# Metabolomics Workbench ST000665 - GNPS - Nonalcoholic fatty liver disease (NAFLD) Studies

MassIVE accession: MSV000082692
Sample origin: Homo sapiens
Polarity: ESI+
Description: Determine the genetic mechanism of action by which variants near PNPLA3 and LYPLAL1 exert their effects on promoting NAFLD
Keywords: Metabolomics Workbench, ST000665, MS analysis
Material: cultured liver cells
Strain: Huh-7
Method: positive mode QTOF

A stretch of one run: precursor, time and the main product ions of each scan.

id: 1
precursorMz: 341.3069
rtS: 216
mzs: [57.0709,57.0759,59.0654,67.0558,81.0762,83.0888,91.0581,95.0892,99.0140,137.1364,152.0614,165.0744,166.0802,171.0473,204.0944,209.0774,215.0260,221.0099,229.0462,280.9320,324.3333,341.3089]
intensities: [1.86,4.97,1.26,2.69,2.96,3.00,2.35,2.41,0.82,2.89,13.19,4.23,3.71,2.15,1.18,4.76,7.84,2.45,4.98,4.14,2.96,100.00]

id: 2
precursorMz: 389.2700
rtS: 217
mzs: [116.9682,134.9795,149.0237,152.9881,167.0327,195.0366,329.0067,371.0559,389.2671]
intensities: [30.27,3.78,15.14,1.95,1.63,100.00,1.52,20.26,2.65]

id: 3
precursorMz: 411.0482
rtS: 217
mzs: [149.0228,217.0183,217.1068,299.1226,393.0343,411.0508]
intensities: [1.34,100.00,1.50,1.49,1.09,18.71]

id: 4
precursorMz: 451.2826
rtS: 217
mzs: [59.0618,59.0682,60.0681,100.1165,195.0340,304.2406,350.2471,390.9679,390.9889,391.0349,391.2261,394.2608,434.3200,451.2801]
intensities: [49.29,12.29,1.65,12.81,10.42,3.72,35.91,25.29,8.44,12.65,16.87,8.47,17.77,100.00]

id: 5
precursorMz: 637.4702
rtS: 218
mzs: [89.0587,102.0649,116.9671,133.0830,195.0367,217.0226,309.1865,328.0791,517.3282,577.3284,579.4260,637.4719]
intensities: [1.44,0.77,6.20,3.52,39.77,2.25,1.34,4.15,1.74,3.67,3.68,100.00]

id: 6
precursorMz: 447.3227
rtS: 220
mzs: [59.0624,116.9678,134.9781,184.0753,195.0364,217.0126,253.0894,253.1230,253.1689,308.9869,328.9932,371.0587,385.3818,387.2488,387.2720,389.0658,412.3113,429.0975,429.2969,447.3237]
intensities: [53.66,15.42,3.87,5.62,100.00,1.01,64.16,1.04,2.54,1.61,1.72,22.94,1.54,1.61,2.25,10.42,1.06,2.43,3.92,40.50]

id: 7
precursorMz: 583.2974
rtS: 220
mzs: [116.9680,134.9766,152.9905,195.0357,329.0059,371.0536,389.0666,479.2635,565.0842,583.3026]
intensities: [9.66,2.29,1.60,100.00,3.25,56.69,22.24,1.64,9.92,9.61]

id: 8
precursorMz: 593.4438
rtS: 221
mzs: [59.0647,89.0598,133.0855,177.1118,184.0733,195.0369,199.1237,211.0969,217.0154,219.1308,221.1397,243.1503,284.3010,301.1365,341.3460,353.2152,383.3126,399.2522,411.0484,441.2553,450.2817,452.3738,458.7888,520.6160,533.2407,534.2466,535.3519,551.2281,551.2486,576.4304,584.9314,593.4407]
intensities: [1.07,4.46,7.40,3.25,1.27,8.53,1.03,0.99,6.30,1.11,3.63,1.87,2.10,0.94,4.08,1.59,2.90,16.86,2.86,1.18,2.14,1.60,1.86,0.86,20.84,1.47,3.70,0.88,1.10,1.58,21.66,100.00]

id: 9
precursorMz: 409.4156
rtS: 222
mzs: [55.0621,59.0624,83.0873,100.1124,135.1154,149.0229,150.0280,167.0347,195.0369,195.1233,214.9994,217.0232,246.8898,280.1630,349.2629,373.3491,391.2769,391.3542,392.2903,409.4119]
intensities: [2.29,1.23,7.61,100.00,1.15,8.06,8.63,1.28,3.11,1.73,4.24,1.82,1.55,1.66,1.85,1.91,3.42,5.31,11.36,10.72]

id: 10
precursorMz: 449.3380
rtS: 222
mzs: [59.0635,116.9697,139.1197,184.0731,195.0347,196.0500,255.0028,346.9197,372.9715,388.9562,390.2265,414.3359,449.3376]
intensities: [82.57,13.59,4.23,23.66,33.30,2.51,29.69,10.03,10.40,3.54,21.28,3.65,100.00]

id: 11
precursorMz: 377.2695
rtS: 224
mzs: [57.0715,58.0796,71.0866,81.0699,83.0860,95.0876,97.1040,98.9742,110.1043,113.1329,121.0298,123.1200,124.1188,137.1327,138.1365,149.0237,167.0332,195.0371,250.2629,256.9663,267.2689,268.2729,274.9785,279.1609,285.2751,286.2796,317.0221,341.2267,341.3023,342.3095,359.3154,360.3195,377.2711]
intensities: [3.53,1.05,3.23,1.57,1.58,2.68,1.87,1.60,1.24,1.65,3.06,1.04,1.37,1.04,1.58,100.00,19.71,3.96,2.26,24.84,3.48,14.45,3.54,18.27,1.83,5.67,1.01,2.09,3.83,88.09,1.68,46.24,7.28]

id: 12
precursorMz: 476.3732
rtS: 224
mzs: [55.0568,59.0619,83.0846,88.0788,100.1121,149.0260,184.0741,184.0853,195.0336,195.0663,251.0509,261.1486,307.1110,336.1727,364.1901,375.2571,377.2748,441.3181,441.3389,459.2798,476.3695]
intensities: [4.32,5.59,6.63,19.12,100.00,1.78,18.19,5.92,30.18,4.06,6.92,7.05,2.55,5.33,8.33,78.08,11.30,3.05,9.17,55.66,51.71]

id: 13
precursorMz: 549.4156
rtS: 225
mzs: [57.0707,85.1036,89.0614,99.1155,133.0876,177.1041,177.1125,195.0352,199.1242,221.1452,243.1509,341.3354,341.3550,355.2153,355.3728,382.3076,406.2573,414.7715,454.3676,532.3735,540.8986,549.4182]
intensities: [0.99,1.81,11.71,0.65,15.49,2.61,7.70,9.12,4.61,6.79,3.05,3.62,2.41,11.07,4.92,1.28,3.95,6.65,4.17,4.52,59.96,100.00]

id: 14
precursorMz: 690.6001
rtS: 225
mzs: [184.0721,195.0379,332.2950,339.2981,354.3336,381.2979,383.3376,531.4458,549.4275,575.5047,672.4379]
intensities: [12.32,4.67,33.33,2.05,6.30,100.00,3.27,6.43,16.33,9.08,4.34]

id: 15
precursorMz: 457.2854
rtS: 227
mzs: [59.0725,124.9964,149.0239,180.9778,195.0335,211.0269,217.0177,232.9830,238.9979,289.1022,292.0228,293.0116,293.0323,311.0190,314.9794,323.2248,337.2417,341.2372,355.2513,373.1919,396.9711,397.0055,397.2614,397.2790,401.2280,440.2715,457.2799]
intensities: [1.17,2.28,1.86,2.74,5.69,1.48,4.50,10.38,2.36,2.60,2.61,7.84,8.72,2.69,11.94,100.00,21.11,19.75,3.84,2.95,8.12,17.25,28.86,4.06,10.20,3.21,99.51]

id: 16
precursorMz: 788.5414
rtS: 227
mzs: [184.0734,299.1995,313.2747,436.2856,449.3302,451.3373,454.2834,592.3665,603.5095,611.4651,611.4824,629.4757,647.4568,647.4908,752.4975,770.5190,770.5784,788.5309]
intensities: [13.12,0.86,3.48,0.75,1.58,1.70,0.76,0.66,0.54,3.36,1.34,5.86,0.81,3.13,2.31,11.98,1.10,100.00]

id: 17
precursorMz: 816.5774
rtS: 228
mzs: [184.0730,301.2127,319.2272,339.2883,341.3040,462.2951,613.4728,639.4950,657.5077,675.5184,762.5027,762.5256,780.5109,798.5417,813.9469]
intensities: [37.68,1.77,1.75,8.54,3.36,2.00,4.47,15.03,23.95,22.03,3.06,3.23,23.88,100.00,1.89]

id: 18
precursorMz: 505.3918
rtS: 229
mzs: [59.0617,89.0580,89.0634,116.9660,133.0857,195.0369,195.1310,196.0408,362.2222,370.7341,496.8779,503.3006,505.3951]
intensities: [3.34,12.08,1.54,5.88,13.79,35.23,3.04,7.50,10.34,6.28,42.04,2.44,100.00]

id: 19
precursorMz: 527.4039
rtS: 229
mzs: [59.0638,89.0588,89.0649,99.1152,133.0854,177.1109,195.0305,217.0161,327.2074,328.1975,353.2160,518.8887]
intensities: [2.28,30.83,5.61,2.96,17.12,5.93,29.02,13.13,64.45,21.52,22.33,100.00]

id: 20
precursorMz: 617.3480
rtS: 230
mzs: [100.1160,195.0378,217.0187,423.1878,423.3191,476.3465,476.3799,499.3050,503.3164,517.3160,522.3000,557.2558,557.2756,557.3061,557.3477,559.3353,567.4203,617.3541]
intensities: [2.20,18.14,100.00,6.04,17.82,3.20,10.89,14.10,2.96,6.01,3.02,2.08,6.24,1.04,2.08,4.17,3.15,46.68]

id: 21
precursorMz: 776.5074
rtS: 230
mzs: [184.0729,195.0384,245.1938,313.2648,339.2896,341.3085,359.3218,367.2842,376.2561,376.3452,395.3098,401.3436,451.3494,464.3091,496.3416,591.4946,599.4705,617.4586,617.4993,635.4746,635.5082,740.4803,758.4802,758.5280,773.9910]
intensities: [60.19,3.64,3.90,3.77,2.62,11.49,10.21,2.72,2.76,4.59,2.83,41.75,3.02,4.34,3.17,11.23,35.10,7.36,52.83,18.06,6.57,19.67,14.19,100.00,2.97]

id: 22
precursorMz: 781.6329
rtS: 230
mzs: [184.0740,381.2965,423.3248,640.5036,721.5169,721.5410,763.5038,763.5432,781.6216]
intensities: [1.46,100.00,1.65,6.43,1.51,1.10,5.81,1.57,19.23]

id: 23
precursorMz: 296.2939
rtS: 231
mzs: [73.0296,83.0910,88.9346,93.0721,109.1007,116.9694,121.0233,123.1163,134.9868,135.0795,149.0240,149.1375,150.0365,159.0378,166.0122,184.0162,194.9147,195.0352,196.0395,197.0418,205.0895,222.0650,222.7975,222.9008,227.1780,238.0893,240.0743,240.0841,249.0559,261.2518,261.2685,279.1591,279.1760,279.1846,279.2593,296.2946]
intensities: [3.23,3.44,3.56,6.68,7.89,32.37,4.15,9.58,4.39,2.93,100.00,2.96,6.17,6.35,13.78,27.44,7.03,57.13,25.05,43.80,10.82,13.13,3.76,7.52,5.69,21.36,5.85,5.85,5.96,9.16,20.35,6.31,9.47,9.47,8.42,32.50]

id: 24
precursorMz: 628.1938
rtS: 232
mzs: [73.0486,133.0901,149.0473,167.0556,195.0368,207.0348,223.0640,225.0440,237.0836,241.0787,267.0015,281.0497,285.0068,292.9999,297.0836,299.0583,341.0191,355.0702,359.0415,371.1018,383.2647,389.1025,415.2534,429.0909,445.1212,487.3844,568.2740,568.3013,593.1614,611.1890,628.1884]
intensities: [1.86,1.24,1.34,1.04,3.07,7.94,24.83,2.36,1.73,2.37,17.41,22.12,4.35,1.15,7.19,2.79,20.13,83.25,1.02,100.00,1.05,1.59,2.88,15.80,27.93,2.97,2.14,4.87,8.58,2.00,48.85]

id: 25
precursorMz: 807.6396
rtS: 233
mzs: [184.0729,185.0762,406.0035,407.3137,423.3134,425.3619,436.2858,666.5074,747.5900,789.5243,789.5543,789.6079]
intensities: [7.42,1.13,1.25,100.00,1.13,2.27,2.16,1.48,1.57,6.16,3.58,1.36]

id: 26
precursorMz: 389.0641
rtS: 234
mzs: [116.9679,134.9787,152.9887,195.0359,329.0088,371.0538,389.0665]
intensities: [33.72,4.20,2.00,100.00,1.68,19.06,6.76]

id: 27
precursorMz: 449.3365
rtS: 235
mzs: [59.0627,100.1141,116.9682,138.1543,163.0208,184.0662,184.0786,195.0408,255.0070,262.8370,293.1822,329.0777,372.9750,375.1808,388.9915,389.2571,413.2851,414.3020,431.0197,449.3419]
intensities: [92.97,4.17,28.15,6.54,3.55,1.89,3.77,19.14,26.49,6.76,7.14,7.57,10.74,4.04,10.97,10.97,11.30,8.49,24.54,100.00]

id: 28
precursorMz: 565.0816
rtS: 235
mzs: [116.9691,134.9812,195.0363,252.9534,268.9486,294.9985,310.9989,329.0078,353.0477,371.0558,565.0851]
intensities: [3.44,1.09,19.93,1.03,2.92,1.17,4.06,11.84,4.70,100.00,8.39]

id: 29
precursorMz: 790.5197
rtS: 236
mzs: [184.0728,313.2762,341.2991,436.2781,464.3080,613.4852,631.4953,649.4971,676.4567,729.4521,754.5074,772.5353]
intensities: [90.92,8.38,3.44,11.26,3.82,24.65,18.18,9.50,6.74,3.03,12.55,100.00]

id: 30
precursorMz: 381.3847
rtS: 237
mzs: [59.0625,83.0516,88.0768,93.0681,116.9692,138.1276,150.0267,154.9307,169.1044,172.9414,183.1117,195.0332,195.1281,196.0431,209.1324,214.9592,218.9563,224.2014,238.9988,241.2399,251.1816,258.9987,260.9583,260.9729,278.9635,303.9795,321.0013,321.2111,321.9820,322.2162,336.3245,339.2227,363.2659,363.3045,364.1672,381.3858]
intensities: [2.20,1.16,1.72,1.23,3.45,1.50,1.17,1.19,3.73,3.56,1.29,8.12,1.56,1.78,1.38,2.34,1.41,1.43,8.13,1.49,2.02,2.05,13.13,3.09,8.25,6.80,13.13,46.53,1.14,3.00,18.55,6.75,3.19,29.61,1.22,100.00]

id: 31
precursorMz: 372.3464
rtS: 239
mzs: [57.0707,59.0636,73.0271,88.0750,100.1105,102.0910,116.9661,116.9884,129.0912,165.0731,195.0363,196.0466,270.2804,270.3163,273.0160,274.0241,283.2574,298.3114,311.2899,330.0076,354.0494,355.1090,355.2322,372.3471]
intensities: [1.13,1.20,0.73,1.11,0.53,0.92,2.38,1.14,13.09,1.36,1.36,2.59,24.10,1.30,1.53,0.87,0.89,0.91,0.70,1.08,0.99,9.11,1.87,100.00]

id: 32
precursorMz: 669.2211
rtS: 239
mzs: [59.0622,195.0316,195.0434,279.1562,311.8192,440.9747,441.9806,486.3278,546.5270,669.2208]
intensities: [29.35,1.05,1.05,1.26,2.66,11.07,11.08,3.32,1.76,100.00]

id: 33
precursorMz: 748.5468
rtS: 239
mzs: [125.0006,184.0726,185.0779,413.2617,589.4848,607.5007,607.5268,616.4071,730.5359,731.2403,748.5489]
intensities: [0.53,24.60,1.03,2.09,6.43,1.79,0.89,0.75,28.39,0.82,100.00]

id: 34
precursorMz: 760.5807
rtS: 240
mzs: [125.0015,184.0712,185.0738,340.2901,341.3051,575.4753,583.4557,600.4579,601.4782,617.4517,619.4632,619.4857,619.5402,724.4805,742.4346,742.5211,760.5784]
intensities: [0.82,31.74,1.14,0.66,0.67,0.72,2.25,0.96,6.38,0.60,2.85,2.62,1.35,1.25,0.65,20.42,100.00]

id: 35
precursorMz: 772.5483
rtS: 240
mzs: [184.0727,313.2715,339.2863,367.2874,489.3609,595.4562,595.4796,613.4841,631.4530,631.4893,631.5166,631.5640,736.4673,736.4951,754.5318,770.0389]
intensities: [32.40,2.05,3.40,1.83,1.34,2.65,1.06,20.28,1.06,8.01,3.08,1.96,2.97,1.06,100.00,1.08]

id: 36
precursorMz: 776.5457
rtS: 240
mzs: [184.0734,186.0820,496.3580,573.4592,591.4951,591.5347,599.4531,599.4847,617.4422,617.4944,617.5167,635.4711,635.4900,635.5157,717.3953,718.5147,740.4656,740.5030,758.4674,758.5342,776.5402]
intensities: [13.60,0.98,0.62,1.20,1.25,1.25,1.22,0.82,0.55,2.69,1.42,1.94,0.61,0.56,0.59,0.60,1.81,0.75,1.15,21.83,100.00]

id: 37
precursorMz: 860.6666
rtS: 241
mzs: [184.0728,185.0741,505.3502,506.3479,675.5087,677.4731,801.4579,824.5358,824.5740,842.4741,842.5858,843.6430,857.8228]
intensities: [57.51,3.88,4.69,4.20,3.22,3.96,3.89,3.32,14.14,3.35,100.00,12.09,4.96]

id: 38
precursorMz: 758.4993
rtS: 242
mzs: [184.0734,201.1605,261.1882,281.0508,308.2941,335.2243,339.2887,341.0204,341.3047,393.2994,413.2672,462.2967,503.1163,581.4568,599.4671,617.4640,617.4863,697.4414,722.4772,722.5280,740.5061]
intensities: [33.76,1.44,1.51,1.29,1.85,1.05,7.96,1.08,1.67,3.51,1.66,2.51,2.02,13.72,38.26,2.68,2.95,1.45,12.27,1.42,100.00]

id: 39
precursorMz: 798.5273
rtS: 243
mzs: [113.1326,149.0233,167.0336,261.1486,279.1592,391.2844,408.3109,639.4977,762.5054,780.5226]
intensities: [2.65,23.94,8.59,4.93,11.36,100.00,3.03,3.46,1.21,4.96]

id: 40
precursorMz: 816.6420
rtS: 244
mzs: [184.0730,259.2063,301.2162,339.2897,341.3042,344.2571,419.2565,462.2962,475.3405,477.3546,517.3856,639.4974,657.5063,675.5158,702.4682,737.4703,755.4878,762.5053,780.5131,798.5345,799.6114,813.9314]
intensities: [30.56,2.35,4.61,10.63,5.59,2.65,1.93,27.96,3.81,2.63,3.29,46.77,37.10,15.22,2.37,4.51,5.15,1.98,35.39,100.00,4.41,2.19]
